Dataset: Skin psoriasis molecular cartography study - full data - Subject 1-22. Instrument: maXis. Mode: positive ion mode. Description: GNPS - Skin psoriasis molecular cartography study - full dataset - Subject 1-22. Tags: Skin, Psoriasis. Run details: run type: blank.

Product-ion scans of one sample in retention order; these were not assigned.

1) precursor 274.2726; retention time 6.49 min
0-10%	256.2762,187.1065,157.1213,215.0828,89.0822,210.9565,173.0806,88.0724,248.7608,171.1542
30-100%	274.2730

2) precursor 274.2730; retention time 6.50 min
0-10%	256.2682,245.1004,141.0846,174.1145,253.1835,221.1163,257.2673,257.8674
30-100%	274.2731

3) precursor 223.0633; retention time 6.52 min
10-30%	177.1226
30-100%	177.9821,223.0645,190.0048

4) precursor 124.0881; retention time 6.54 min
0-10%	123.0888,124.1522
30-100%	124.0871,124.0357

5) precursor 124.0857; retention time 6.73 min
0-10%	123.0899,123.1156
10-30%	124.0387
30-100%	124.0870

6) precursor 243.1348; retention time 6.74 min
0-10%	209.1180,227.0751,167.1396,202.1311
10-30%	234.9872,96.0525
30-100%	243.1359

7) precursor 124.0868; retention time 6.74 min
0-10%	123.0862,123.1657
10-30%	124.0361
30-100%	124.0868

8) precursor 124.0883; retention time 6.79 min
10-30%	124.0371
30-100%	124.0864

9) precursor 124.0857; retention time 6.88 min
0-10%	123.0905,123.0605
10-30%	124.0387
30-100%	124.0874

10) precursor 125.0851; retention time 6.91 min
0-10%	116.1150,123.0891
30-100%	125.0846

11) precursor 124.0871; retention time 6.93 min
0-10%	123.0990,123.0714
10-30%	124.0396
30-100%	124.0878

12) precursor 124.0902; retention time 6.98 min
0-10%	123.0868,123.9588,124.1192
10-30%	124.0372
30-100%	124.0868

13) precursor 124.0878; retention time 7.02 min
0-10%	123.0904
10-30%	124.0380
30-100%	124.0873

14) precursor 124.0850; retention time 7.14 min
0-10%	107.0577,112.0585
30-100%	124.0865

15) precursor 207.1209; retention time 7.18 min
0-10%	160.0747,148.0886,147.0471,164.1007
10-30%	125.0670
30-100%	207.1225,165.1171

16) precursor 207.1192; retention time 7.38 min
0-10%	148.0870,147.0522,149.0660,150.0646,95.0560,124.0837,164.1166
10-30%	166.0964
30-100%	207.1219,165.1127

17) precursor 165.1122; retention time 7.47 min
0-10%	160.8185
30-100%	124.0867,165.1113,148.0889

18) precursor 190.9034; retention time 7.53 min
10-30%	149.1019
30-100%	173.0300,174.1048,107.9689

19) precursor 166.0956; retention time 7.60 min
0-10%	125.0726,84.0519,83.0596,85.0465,151.0038,148.0834
10-30%	124.0874
30-100%	166.0967

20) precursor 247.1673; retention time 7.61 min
0-10%	206.1371,206.2081
10-30%	164.1223,230.1314,247.1640
30-100%	124.0851,189.1089

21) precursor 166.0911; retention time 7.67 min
10-30%	125.0986,83.0612,84.0512
30-100%	124.0857

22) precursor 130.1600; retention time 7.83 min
0-10%	129.1488
10-30%	130.1002,130.0648
30-100%	130.1572

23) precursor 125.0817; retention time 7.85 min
0-10%	107.0618,84.0548
30-100%	125.0834

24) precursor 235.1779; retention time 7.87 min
0-10%	87.9802,195.0957,174.1293,194.0124,225.1705,194.0946
10-30%	86.0987
30-100%	235.1802

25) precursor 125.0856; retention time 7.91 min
0-10%	124.0339,123.9990,125.1131,123.9813
30-100%	124.0865,125.0858

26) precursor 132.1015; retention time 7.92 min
10-30%	121.9659
30-100%	132.1001

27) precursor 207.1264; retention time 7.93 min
0-10%	124.0886,166.0939,180.1163,133.0690
10-30%	161.1042,150.0668
30-100%	207.1231,165.1141

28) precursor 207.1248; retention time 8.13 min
0-10%	150.0639,134.0676,124.1613
10-30%	190.0924,167.0948,165.0839,191.0916
30-100%	207.1216,165.1126,166.0990

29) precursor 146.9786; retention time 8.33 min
0-10%	105.9553,100.0722,87.0232,130.0220,122.9707
10-30%	104.0474,133.9577
30-100%	123.9650,146.9807

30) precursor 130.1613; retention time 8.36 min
0-10%	130.0597,130.2866
10-30%	130.0964
30-100%	130.1578

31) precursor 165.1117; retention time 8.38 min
0-10%	118.0385,83.0618
10-30%	148.0922,107.0546,136.0703
30-100%	165.1110,124.0852

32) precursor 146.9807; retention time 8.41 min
0-10%	122.9620
10-30%	105.9545,104.0469,133.9586
30-100%	123.9641,146.9795

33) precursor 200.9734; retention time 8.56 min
0-10%	130.9653,98.9467,137.9629
10-30%	177.9575,109.0647
30-100%	200.9721

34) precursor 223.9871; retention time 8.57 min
10-30%	155.9733,201.9727,137.9642,139.9760,183.9626,138.9661,193.0022,202.9656
30-100%	200.9685

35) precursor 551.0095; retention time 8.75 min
30-100%	115.9598,453.9471,117.9569,247.9311,118.9595,526.9926,248.9131,339.9430,295.9233,299.9333,245.9311,528.0153,244.9314,531.3206,433.9352,470.8769,528.9727,204.9606,509.9718,538.9973,318.1844,289.7825

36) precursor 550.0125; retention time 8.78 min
30-100%	115.9588,117.9596,133.9705,527.4880,451.9666,202.9591,184.9500,433.9420,545.9501,423.4665,119.9588,321.9210,375.9990,247.9345,453.9427,376.7865,263.9021,248.9230,271.9270,282.8830,543.9526,221.8949

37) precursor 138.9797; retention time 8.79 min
0-10%	126.9664
10-30%	117.9589,111.9684,115.9623,98.9618,129.9824,99.0325,99.9493
30-100%	116.9702

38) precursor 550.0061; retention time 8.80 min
10-30%	131.9715,527.9964,133.9719,116.9763,95.0092,351.9310,509.0103,234.9622,282.8875,453.9461,536.0085,258.9677,288.8354,353.9720,508.9727,291.9418,151.9841,185.9985
30-100%	115.9588,321.9286,526.9883,527.4904

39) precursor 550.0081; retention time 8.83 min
10-30%	526.9894,266.9865,244.9241,245.9378,90.9483,117.9598,298.9171,541.8934,248.9204,319.7977
30-100%	229.9207,133.9713,115.9613,247.9362,95.0106,545.9462,453.9467,543.9683,321.9286,151.9827,299.9270,232.9217

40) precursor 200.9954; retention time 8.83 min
0-10%	190.9829
10-30%	159.9692,195.9899,134.9888,158.9896,193.0369,149.9814,160.9617,155.9696,131.9727,135.9562
30-100%	178.9730,177.9773,115.9794,175.9989,133.9909,196.9660

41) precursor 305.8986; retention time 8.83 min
10-30%	189.8866,121.0648,284.1022,233.9105,281.8969,156.8649,115.0708,178.8783,112.1142,231.8716,284.8782,236.8780,201.8533,253.9097,200.8754,264.8763,282.8155
30-100%	282.8792,296.9104,254.8934,208.8798,278.8943

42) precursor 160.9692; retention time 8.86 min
0-10%	111.9349
10-30%	115.9739,116.9752,117.9771,149.9794,111.9677,113.9638,142.9565,133.9701,150.9831
30-100%	97.9703,131.9756,134.9830

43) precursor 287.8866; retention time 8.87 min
0-10%	229.1635,218.9833,189.8728,190.8769,215.9018,241.9156,277.9129,156.9659,217.9936,245.9188,284.8581,287.8842,234.0400,255.8864,224.9030
10-30%	264.8708,172.8606,246.8620,254.9023,109.1025
30-100%	282.8836,226.8969

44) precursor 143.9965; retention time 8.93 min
10-30%	132.9781,85.0428,98.9586,116.9721,134.9693
30-100%	121.9667,117.9796,95.0115

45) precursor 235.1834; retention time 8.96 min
10-30%	87.0960,118.0003,215.9188,212.9543,201.9204,170.9409,194.9830,219.0387,193.9636,192.9644,230.0069
30-100%	86.0973

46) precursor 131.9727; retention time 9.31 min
10-30%	111.9799
30-100%	131.9720,90.9018,113.9658,120.0188

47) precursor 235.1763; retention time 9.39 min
0-10%	229.9841,208.1187
10-30%	115.9998,131.9768,199.0884,210.9603,203.1248,181.0383,213.9155,211.9314,219.0432,229.9438,212.1953
30-100%	86.0969,212.9612,158.9251,115.0792,219.1185,193.1042

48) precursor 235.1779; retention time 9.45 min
0-10%	210.9602,130.0918,211.9430,228.9673,217.1037,189.9764,229.9939,179.0747,213.9723,195.9097,188.9455
10-30%	86.0966
30-100%	235.1784

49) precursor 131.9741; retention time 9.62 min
0-10%	103.0827
10-30%	113.9619,86.0954
30-100%	131.9744

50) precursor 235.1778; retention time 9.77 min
0-10%	188.1447,213.9781,230.9388,203.9708,217.1082,228.9732,212.9604,81.9267
10-30%	86.0977
30-100%	235.1794
